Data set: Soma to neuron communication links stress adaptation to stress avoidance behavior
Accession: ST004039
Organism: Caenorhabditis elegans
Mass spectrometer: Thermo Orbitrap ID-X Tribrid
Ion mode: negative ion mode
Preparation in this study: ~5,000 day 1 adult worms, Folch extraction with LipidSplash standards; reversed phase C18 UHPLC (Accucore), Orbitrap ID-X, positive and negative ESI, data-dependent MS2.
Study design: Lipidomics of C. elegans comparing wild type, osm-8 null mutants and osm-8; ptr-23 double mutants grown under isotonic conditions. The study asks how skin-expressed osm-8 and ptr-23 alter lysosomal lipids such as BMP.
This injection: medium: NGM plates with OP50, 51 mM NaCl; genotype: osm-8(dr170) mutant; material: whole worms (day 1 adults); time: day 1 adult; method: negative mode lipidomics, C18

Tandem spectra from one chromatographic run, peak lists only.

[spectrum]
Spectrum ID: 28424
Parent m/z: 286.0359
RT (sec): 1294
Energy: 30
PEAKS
59.0138: 100 | 225.9793: 20 | 201.9798: 15 | 105.9353: 8

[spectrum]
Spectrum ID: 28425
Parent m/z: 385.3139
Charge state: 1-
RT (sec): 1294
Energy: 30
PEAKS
369.2832: 100 | 59.0139: 68 | 147.7784: 52 | 119.4754: 50 | 195.5896: 47 | 123.4272: 47

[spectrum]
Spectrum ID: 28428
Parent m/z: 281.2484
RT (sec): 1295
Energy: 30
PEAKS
281.2485: 100 | 116.9720: 1

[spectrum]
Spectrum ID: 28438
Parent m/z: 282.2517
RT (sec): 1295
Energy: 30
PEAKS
282.2517: 100 | 75.1241: 8 | 252.4305: 6 | 190.8194: 6

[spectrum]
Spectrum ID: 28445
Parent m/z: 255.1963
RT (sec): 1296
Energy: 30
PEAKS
255.2328: 100 | 255.2037: 3

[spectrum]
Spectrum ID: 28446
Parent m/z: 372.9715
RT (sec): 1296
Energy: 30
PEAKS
61.9882: 100 | 59.0139: 18 | 143.9915: 15 | 362.7581: 8 | 266.9369: 8

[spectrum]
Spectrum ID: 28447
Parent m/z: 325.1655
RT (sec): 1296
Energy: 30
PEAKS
61.9882: 100 | 277.2123: 98 | 186.7016: 96 | 110.4359: 95 | 179.7121: 92 | 73.4933: 82

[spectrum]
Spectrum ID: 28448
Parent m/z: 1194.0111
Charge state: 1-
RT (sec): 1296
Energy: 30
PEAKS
255.2327: 100 | 550.2368: 9 | 166.5683: 9 | 207.5596: 7 | 967.7863: 7 | 174.2465: 7

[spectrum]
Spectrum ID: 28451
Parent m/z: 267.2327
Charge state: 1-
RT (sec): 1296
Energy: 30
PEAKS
267.2330: 100 | 199.2529: 7 | 123.8719: 6 | 219.0473: 6

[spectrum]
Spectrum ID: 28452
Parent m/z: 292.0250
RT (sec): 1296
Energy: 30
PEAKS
61.9883: 100 | 248.2027: 42 | 59.0140: 27 | 193.1590: 19 | 240.8928: 10

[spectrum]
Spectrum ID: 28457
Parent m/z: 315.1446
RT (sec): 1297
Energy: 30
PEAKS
59.0138: 100 | 61.9883: 63 | 255.2350: 63 | 286.3626: 55 | 287.4217: 55 | 84.4305: 54 |
86.4950: 53 | 62.5697: 50 | 138.5969: 46

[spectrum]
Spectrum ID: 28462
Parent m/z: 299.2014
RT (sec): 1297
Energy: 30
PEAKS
299.1994: 100 | 59.0140: 30 | 217.0048: 29 | 149.1564: 15 | 126.9840: 15

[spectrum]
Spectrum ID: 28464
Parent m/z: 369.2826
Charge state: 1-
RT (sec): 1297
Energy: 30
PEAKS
369.2833: 100 | 99.0088: 35 | 298.8941: 19 | 59.0139: 16 | 203.0790: 14

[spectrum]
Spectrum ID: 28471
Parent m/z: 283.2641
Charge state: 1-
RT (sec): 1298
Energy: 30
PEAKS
283.2641: 100 | 283.3466: 1 | 283.1834: 1 | 283.1988: 1 | 283.3294: 1

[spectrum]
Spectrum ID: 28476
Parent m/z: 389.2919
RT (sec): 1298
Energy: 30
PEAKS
59.0138: 100

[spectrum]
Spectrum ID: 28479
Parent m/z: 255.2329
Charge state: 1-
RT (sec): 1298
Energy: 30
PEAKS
255.2328: 100 | 255.2049: 3 | 255.3036: 1 | 255.1620: 1

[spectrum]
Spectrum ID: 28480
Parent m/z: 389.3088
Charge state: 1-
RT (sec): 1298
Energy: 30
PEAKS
59.0138: 100

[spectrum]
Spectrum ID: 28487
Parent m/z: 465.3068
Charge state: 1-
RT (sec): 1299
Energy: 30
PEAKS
59.0138: 100 | 405.2887: 49 | 131.9327: 14 | 112.9099: 11 | 207.0666: 11 | 211.9771: 11 |
54.9968: 10

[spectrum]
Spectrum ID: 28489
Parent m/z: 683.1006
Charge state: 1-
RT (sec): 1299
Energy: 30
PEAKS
83.2157: 100 | 197.6774: 88 | 404.9907: 86 | 470.9100: 80

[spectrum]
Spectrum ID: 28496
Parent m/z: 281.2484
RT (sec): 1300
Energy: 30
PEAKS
281.2485: 100 | 116.9724: 1 | 121.0294: 1

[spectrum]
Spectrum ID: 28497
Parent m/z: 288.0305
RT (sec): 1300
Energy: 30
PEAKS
59.0138: 100 | 227.9730: 14 | 203.9730: 11 | 185.9622: 5 | 228.9804: 5

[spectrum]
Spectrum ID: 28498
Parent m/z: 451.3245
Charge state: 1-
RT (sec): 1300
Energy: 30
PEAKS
121.0293: 100 | 244.3576: 12 | 346.6353: 11 | 73.5859: 11 | 426.5974: 11 | 109.5030: 11 |
85.7701: 10 | 52.6004: 10 | 55.9763: 10 | 117.1081: 9

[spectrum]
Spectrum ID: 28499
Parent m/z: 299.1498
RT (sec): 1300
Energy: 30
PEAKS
59.0139: 100

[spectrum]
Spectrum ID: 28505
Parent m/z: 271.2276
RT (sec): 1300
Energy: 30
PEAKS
271.2245: 100 | 61.9734: 51

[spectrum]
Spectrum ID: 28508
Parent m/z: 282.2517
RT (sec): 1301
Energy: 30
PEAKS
282.2520: 100 | 191.8563: 8 | 104.4695: 6 | 74.7853: 6 | 183.2405: 6 | 154.5441: 6

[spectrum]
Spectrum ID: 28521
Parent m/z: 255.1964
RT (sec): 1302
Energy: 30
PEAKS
255.2328: 100 | 255.2036: 3

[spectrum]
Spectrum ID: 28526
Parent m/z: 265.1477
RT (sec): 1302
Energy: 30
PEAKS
121.0293: 100 | 265.1481: 42 | 244.5195: 12 | 213.1648: 12

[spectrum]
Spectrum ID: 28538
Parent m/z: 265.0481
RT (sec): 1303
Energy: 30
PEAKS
121.0296: 100 | 107.1340: 10 | 190.5411: 10 | 85.8015: 10 | 67.1169: 10 | 256.5287: 9

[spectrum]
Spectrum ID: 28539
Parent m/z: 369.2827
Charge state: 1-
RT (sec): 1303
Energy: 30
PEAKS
369.2828: 100 | 99.0086: 34 | 59.0138: 27 | 141.0159: 19 | 347.2384: 13 | 231.0337: 12

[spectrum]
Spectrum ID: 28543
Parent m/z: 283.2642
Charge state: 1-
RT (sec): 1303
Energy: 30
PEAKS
283.2642: 100 | 283.3467: 1 | 283.3291: 1

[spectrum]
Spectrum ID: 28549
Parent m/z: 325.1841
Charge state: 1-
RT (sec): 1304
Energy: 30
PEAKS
59.8708: 100 | 53.1914: 91 | 73.4577: 85 | 106.2949: 80 | 181.5166: 79

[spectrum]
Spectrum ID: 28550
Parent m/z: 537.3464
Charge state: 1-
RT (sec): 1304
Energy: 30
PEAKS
59.0139: 100 | 477.3301: 52 | 364.9341: 44 | 235.8601: 43 | 69.0348: 41

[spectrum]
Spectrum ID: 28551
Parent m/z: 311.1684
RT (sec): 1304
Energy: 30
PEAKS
223.2067: 100 | 311.1703: 84 | 267.1970: 57 | 83.0252: 37 | 85.9233: 23 | 80.0196: 22

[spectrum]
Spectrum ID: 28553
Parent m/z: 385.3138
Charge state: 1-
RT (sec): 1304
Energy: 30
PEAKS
369.2835: 100 | 385.3116: 68 | 303.7408: 46 | 244.4082: 34

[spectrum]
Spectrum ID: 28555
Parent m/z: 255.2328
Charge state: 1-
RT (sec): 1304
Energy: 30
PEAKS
255.2328: 100 | 255.2041: 3 | 255.1617: 1 | 255.3033: 1 | 255.2876: 1

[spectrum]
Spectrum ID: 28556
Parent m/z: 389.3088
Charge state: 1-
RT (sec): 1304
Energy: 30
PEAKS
59.0138: 100

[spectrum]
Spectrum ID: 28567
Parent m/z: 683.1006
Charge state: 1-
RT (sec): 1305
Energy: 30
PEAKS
230.3553: 100 | 239.1612: 86

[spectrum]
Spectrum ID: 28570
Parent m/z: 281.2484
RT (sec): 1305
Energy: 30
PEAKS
281.2485: 100 | 116.9724: 1 | 121.0294: 1

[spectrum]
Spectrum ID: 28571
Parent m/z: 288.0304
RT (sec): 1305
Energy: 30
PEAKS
59.0138: 100 | 227.9729: 15 | 203.9732: 11 | 228.9808: 5 | 185.9624: 4

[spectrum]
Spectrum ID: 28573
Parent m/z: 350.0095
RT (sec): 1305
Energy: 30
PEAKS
121.0292: 100 | 59.0138: 42 | 55.3929: 16 | 98.3593: 14

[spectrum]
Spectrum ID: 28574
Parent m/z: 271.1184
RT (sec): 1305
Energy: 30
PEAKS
59.0138: 100 | 271.1205: 77 | 69.9967: 66 | 266.8374: 62

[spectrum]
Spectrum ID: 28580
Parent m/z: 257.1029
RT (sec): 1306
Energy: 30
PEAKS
203.9741: 100 | 83.0496: 61 | 213.9786: 59 | 150.8473: 45

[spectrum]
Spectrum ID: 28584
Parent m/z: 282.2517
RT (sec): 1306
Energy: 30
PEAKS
282.2522: 100 | 51.3977: 10 | 59.3732: 8 | 115.0243: 6 | 56.9453: 6 | 64.3303: 6

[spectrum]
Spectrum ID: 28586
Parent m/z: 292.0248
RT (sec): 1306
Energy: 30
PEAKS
61.9883: 100 | 59.0139: 31 | 248.2016: 30 | 95.0361: 10

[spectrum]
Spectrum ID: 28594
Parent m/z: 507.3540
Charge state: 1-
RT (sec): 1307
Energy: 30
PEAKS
59.0138: 100 | 447.3324: 22 | 145.8106: 18 | 54.8961: 16

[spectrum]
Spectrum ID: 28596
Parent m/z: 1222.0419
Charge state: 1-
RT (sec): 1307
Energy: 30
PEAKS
255.2329: 100 | 283.2655: 22 | 558.4533: 10 | 380.4857: 8

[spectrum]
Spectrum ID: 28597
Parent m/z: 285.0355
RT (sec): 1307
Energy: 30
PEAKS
121.0293: 100 | 59.0139: 69 | 203.0327: 27 | 260.2189: 12

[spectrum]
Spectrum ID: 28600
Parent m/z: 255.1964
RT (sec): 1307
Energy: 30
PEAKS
255.2328: 100 | 255.2027: 3 | 255.1625: 1

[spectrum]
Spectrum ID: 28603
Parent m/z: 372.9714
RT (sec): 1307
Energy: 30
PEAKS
61.9882: 100 | 143.9917: 20 | 59.0138: 14 | 54.1503: 11 | 147.3354: 9 | 91.1550: 9 |
56.7154: 9

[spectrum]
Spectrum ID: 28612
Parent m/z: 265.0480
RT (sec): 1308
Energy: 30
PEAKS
121.0295: 100 | 199.6226: 15 | 183.4984: 13 | 55.4208: 12 | 93.4922: 11 | 68.1255: 11 |
73.4195: 10

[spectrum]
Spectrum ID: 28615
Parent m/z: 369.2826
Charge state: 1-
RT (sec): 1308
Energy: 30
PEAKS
369.2837: 100 | 59.0139: 31 | 99.0086: 28 | 239.1831: 18 | 61.9881: 17 | 336.2681: 15

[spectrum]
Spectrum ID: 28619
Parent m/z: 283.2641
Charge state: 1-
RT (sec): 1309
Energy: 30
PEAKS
283.2643: 100 | 283.1829: 1 | 283.3295: 1 | 283.3459: 1 | 283.1983: 1

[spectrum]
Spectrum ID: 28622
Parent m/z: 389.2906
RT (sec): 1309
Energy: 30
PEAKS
59.0138: 100

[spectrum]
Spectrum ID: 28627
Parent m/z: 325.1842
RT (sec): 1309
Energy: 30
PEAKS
325.1808: 100 | 61.9881: 32 | 59.0543: 25 | 110.8430: 24 | 102.1308: 23

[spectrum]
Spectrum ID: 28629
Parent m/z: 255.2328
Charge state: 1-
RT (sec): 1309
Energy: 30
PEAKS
255.2329: 100 | 255.1617: 1 | 255.3038: 1

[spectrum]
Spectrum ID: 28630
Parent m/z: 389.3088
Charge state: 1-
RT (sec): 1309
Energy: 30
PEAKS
59.0138: 100

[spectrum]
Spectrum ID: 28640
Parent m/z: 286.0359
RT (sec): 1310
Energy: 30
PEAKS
59.0138: 100 | 225.9794: 13 | 201.9785: 12 | 55.0219: 7

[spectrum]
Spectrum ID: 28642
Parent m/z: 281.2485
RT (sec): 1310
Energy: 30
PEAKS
281.2485: 100 | 116.9721: 2

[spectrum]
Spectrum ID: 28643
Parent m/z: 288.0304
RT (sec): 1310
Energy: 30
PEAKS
59.0138: 100 | 227.9731: 15 | 203.9730: 12 | 185.9625: 4 | 228.9798: 4

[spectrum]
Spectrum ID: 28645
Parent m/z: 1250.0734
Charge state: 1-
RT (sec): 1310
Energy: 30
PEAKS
283.2645: 100 | 255.2326: 98 | 133.8770: 9 | 570.4961: 8 | 284.2677: 8 | 186.0129: 8
